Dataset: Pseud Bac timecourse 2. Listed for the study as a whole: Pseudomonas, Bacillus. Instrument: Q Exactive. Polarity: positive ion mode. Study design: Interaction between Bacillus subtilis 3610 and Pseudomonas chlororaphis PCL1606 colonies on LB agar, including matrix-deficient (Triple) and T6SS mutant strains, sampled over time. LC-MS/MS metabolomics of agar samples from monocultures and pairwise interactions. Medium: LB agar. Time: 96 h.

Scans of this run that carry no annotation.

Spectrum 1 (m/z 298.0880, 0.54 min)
m/z	RA
298.0893	100.0
152.0567	48.8
226.0687	32.8
208.0580	11.7
153.1022	4.5
113.0209	3.6
83.0106	3.0
155.1177	2.3

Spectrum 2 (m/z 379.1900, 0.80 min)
m/z	RA
379.1953	100.0
169.0586	25.9
151.0481	22.9
362.1674	14.9
152.0321	12.8
334.1735	12.3
251.1368	11.1
233.1267	8.8
266.1104	5.8
236.1585	2.4

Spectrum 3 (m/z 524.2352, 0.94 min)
m/z	RA
524.2350	100.0
409.2066	52.1
110.0717	28.4
365.1807	17.1
294.1430	13.1
338.1685	12.4
453.1972	10.0
86.0968	9.1
507.2042	4.5
479.2109	3.5

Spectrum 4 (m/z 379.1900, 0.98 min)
m/z	RA
266.1114	100.0
248.1006	67.0
169.0585	37.2
361.1855	15.4
151.0476	14.2
152.0320	11.7
343.1745	8.7
282.1429	8.2
249.0851	7.4

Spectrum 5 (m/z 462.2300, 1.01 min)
m/z	RA
462.2326	100.0
373.2215	47.0
445.2060	45.7
348.1901	11.2
251.1373	5.3
347.2061	4.9
138.0527	4.8
183.1494	3.0
233.1264	2.8
155.0424	2.7

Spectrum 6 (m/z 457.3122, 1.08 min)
m/z	RA
116.0706	100.0
229.1547	94.3
86.0965	34.2

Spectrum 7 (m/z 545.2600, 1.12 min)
m/z	RA
230.1137	100.0
86.0965	22.5
213.0866	15.3
133.0607	9.4

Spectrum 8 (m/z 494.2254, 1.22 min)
m/z	RA
494.2261	100.0
395.1541	64.3
248.1007	42.9
377.1438	12.6
266.1116	11.8
476.2119	11.3
359.1334	6.4
477.1646	6.4
405.1750	5.6
362.1319	5.6

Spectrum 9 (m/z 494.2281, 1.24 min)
m/z	RA
494.2283	100.0
395.1538	69.9
248.1005	43.2
477.1543	12.6
377.1434	12.3
266.1112	11.4
476.2116	11.0
405.1747	9.0
334.1370	8.1
362.1322	7.9

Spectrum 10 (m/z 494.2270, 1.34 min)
m/z	RA
494.2253	100.0
395.1542	52.3
248.1009	33.0
476.2153	11.3
266.1128	10.7
377.1461	9.3
477.1592	6.9
359.1342	4.0
334.1396	3.8
405.1775	3.7

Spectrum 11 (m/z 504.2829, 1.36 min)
m/z	RA
229.1549	100.0
116.0707	99.4
86.0966	35.9

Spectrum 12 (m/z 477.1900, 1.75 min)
m/z	RA
477.1952	100.0
378.1274	34.8
237.1212	33.6
263.0636	14.8
235.0692	11.8
281.0737	11.0
138.0524	9.3
140.0680	2.9
360.1166	2.1
110.0710	2.1

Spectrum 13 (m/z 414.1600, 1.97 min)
m/z	RA
285.1208	100.0
414.1619	54.3
188.0683	35.1
251.1367	28.3
138.0526	22.4
249.0846	21.6
267.0940	19.8
204.0632	17.7
170.0424	11.9
233.1261	10.5

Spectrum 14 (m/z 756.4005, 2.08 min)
m/z	RA
360.1938	100.0
229.1549	52.7
263.1393	29.4
104.0530	10.4
217.1334	8.3
229.1023	6.4
201.1059	6.0
245.1282	5.3
86.0966	4.1

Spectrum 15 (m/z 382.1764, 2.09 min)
m/z	RA
382.1765	100.0
269.0930	54.3
172.0403	17.6
251.0825	14.6
285.1207	9.7
138.0526	9.6
188.0681	6.8
154.0839	4.6
235.1055	4.3
217.0949	2.8

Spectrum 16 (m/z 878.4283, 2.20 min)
m/z	RA
878.4211	100.0
491.2225	33.0
703.3759	10.6
562.3221	9.8
861.3942	7.5
519.2180	6.9
749.3558	5.6
534.3547	5.3
418.8862	5.2
88.9531	4.8

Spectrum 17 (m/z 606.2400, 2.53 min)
m/z	RA
606.2463	100.0
493.1605	31.2
447.1542	28.9
229.1550	19.9
183.1490	13.3
475.1548	12.6
279.1313	12.5
465.1652	11.9
297.0397	7.7
375.0994	7.2

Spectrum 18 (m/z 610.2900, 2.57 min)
m/z	RA
610.2847	100.0
511.2166	62.5
382.1737	18.1
285.1199	9.8
465.2119	5.8
267.0953	3.7
138.0528	3.1
493.2053	3.0

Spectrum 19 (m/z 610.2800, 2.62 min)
m/z	RA
610.2832	100.0
511.2166	68.8
382.1728	14.3
285.1207	4.6
465.2097	3.7
343.1962	3.6

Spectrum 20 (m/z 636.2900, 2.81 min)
m/z	RA
636.2900	100.0
590.2274	96.6
523.1995	55.1
568.2433	39.9
394.1588	28.6
376.1480	16.9
233.1289	11.0
608.2342	9.4
335.0893	6.3
348.1529	5.2

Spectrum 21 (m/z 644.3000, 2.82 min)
m/z	RA
644.3058	100.0
547.2520	21.9
400.1849	11.1
501.2480	10.4
303.1330	6.2
229.1547	4.8
285.1211	3.9
382.1747	3.5
138.0527	1.5
188.0692	0.9

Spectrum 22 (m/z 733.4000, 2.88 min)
m/z	RA
733.4008	100.0
342.1814	21.0
455.2758	14.9
273.1188	5.0
439.2643	4.2
166.0860	3.4
314.1847	3.1
483.2595	2.9
255.1078	2.6
137.0710	2.6

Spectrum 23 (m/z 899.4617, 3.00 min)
m/z	RA
855.4351	100.0
899.4620	96.1
404.1566	40.0
446.2731	9.5
503.2247	9.5
347.2074	7.7
386.1473	5.1

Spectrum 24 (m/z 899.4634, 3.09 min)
m/z	RA
855.4333	100.0
899.4619	91.4
404.1571	37.5
347.2074	17.4
503.2235	8.1
460.9566	5.4
446.2720	5.3
622.6569	5.2
371.3604	4.9
140.9044	4.3

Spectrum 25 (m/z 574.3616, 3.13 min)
m/z	RA
574.3587	100.0
461.2737	39.3
364.2203	15.9
318.2146	5.3
251.1374	5.3
475.2466	2.9

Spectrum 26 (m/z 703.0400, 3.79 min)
m/z	RA
325.0673	100.0
128.0529	23.4
172.0426	20.5
190.0317	10.4
146.0272	9.1

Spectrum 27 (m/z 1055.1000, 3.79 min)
m/z	RA
369.0310	100.0
731.0391	73.2
148.9644	26.9
510.9728	9.3
384.9938	7.9
856.4844	6.8
817.5372	6.8
568.9753	6.4
408.0161	6.0
184.0520	5.8

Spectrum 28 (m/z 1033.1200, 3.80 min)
m/z	RA
384.9967	100.0
709.0580	53.7
403.0081	48.8
347.0507	18.4
352.0176	10.1
419.9163	7.0
994.5149	6.9
524.7986	5.6
267.1227	5.2
789.7336	5.2

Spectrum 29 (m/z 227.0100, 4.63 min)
m/z	RA
191.0371	100.0
156.0682	55.8
227.0139	55.2
192.0449	34.6
90.9767	16.2
164.0263	8.9

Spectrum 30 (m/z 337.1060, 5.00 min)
m/z	RA
337.1061	100.0
171.1504	3.4
